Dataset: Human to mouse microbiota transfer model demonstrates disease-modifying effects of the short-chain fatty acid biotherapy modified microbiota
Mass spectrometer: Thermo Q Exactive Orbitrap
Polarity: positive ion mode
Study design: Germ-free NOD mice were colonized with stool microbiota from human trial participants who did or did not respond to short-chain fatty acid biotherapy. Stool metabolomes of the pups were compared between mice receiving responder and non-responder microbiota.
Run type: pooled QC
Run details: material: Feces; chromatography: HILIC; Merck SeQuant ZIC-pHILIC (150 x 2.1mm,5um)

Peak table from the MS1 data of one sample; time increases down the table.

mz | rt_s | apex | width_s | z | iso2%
157.1087 | 946 | 3.5e5 | 10 | - | -
213.0485 | 946 | 2.5e5 | 10 | - | -
298.0971 | 947 | 5.0e5 | 23 | - | -
340.3290 | 947 | 3.0e5 | 8 | - | -
262.1045 | 947 | 3.0e5 | 14 | - | -
271.0930 | 948 | 3.8e5 | 220 | - | -
215.0949 | 948 | 2.2e5 | 68 | - | -
116.0021 | 948 | 1.5e5 | 6 | - | -
89.1075 | 949 | 3.2e5 | 45 | - | -
786.6013 | 949 | 2.3e5 | 11 | - | -
209.1653 | 949 | 2.0e5 | 36 | - | -
144.9278 | 950 | 5.7e5 | 56 | - | -
235.0931 | 950 | 4.7e5 | 15 | - | -
413.2896 | 950 | 3.3e5 | 9 | - | -
212.1295 | 950 | 3.1e5 | 9 | - | -
349.7671 | 950 | 3.1e5 | 24 | - | -
340.7839 | 950 | 2.1e5 | 8 | - | -
132.0771 | 950 | 1.4e5 | 64 | - | -
428.0374 | 951 | 6.6e5 | 25 | - | -
122.0066 | 951 | 5.9e5 | 83 | - | -
159.0769 | 952 | 1.1e6 | 14 | - | -
250.0943 | 952 | 6.0e5 | 20 | - | -
300.7072 | 952 | 2.3e5 | 14 | - | -
288.1104 | 952 | 2.0e5 | 8 | - | -
150.0269 | 952 | 1.6e5 | 9 | - | -
210.1374 | 952 | 1.5e5 | 11 | - | -
245.1868 | 953 | 2.2e5 | 26 | - | -
212.1761 | 953 | 1.9e5 | 9 | - | -
205.9718 | 953 | 1.9e5 | 12 | - | -
265.1769 | 954 | 2.0e5 | 29 | - | -
248.0536 | 954 | 1.7e5 | 18 | - | -
352.2536 | 954 | 1.6e5 | 4 | - | -
142.1229 | 954 | 1.4e5 | 9 | - | -
343.3067 | 955 | 3.1e5 | 25 | - | -
277.7311 | 955 | 2.6e5 | 8 | - | -
360.1500 | 955 | 2.4e5 | 12 | - | -
214.0594 | 955 | 1.5e5 | 9 | - | -
184.9206 | 955 | 1.5e5 | 12 | - | -
150.0141 | 955 | 5.4e5 | 13 | - | -
231.0269 | 955 | 3.0e5 | 13 | - | -
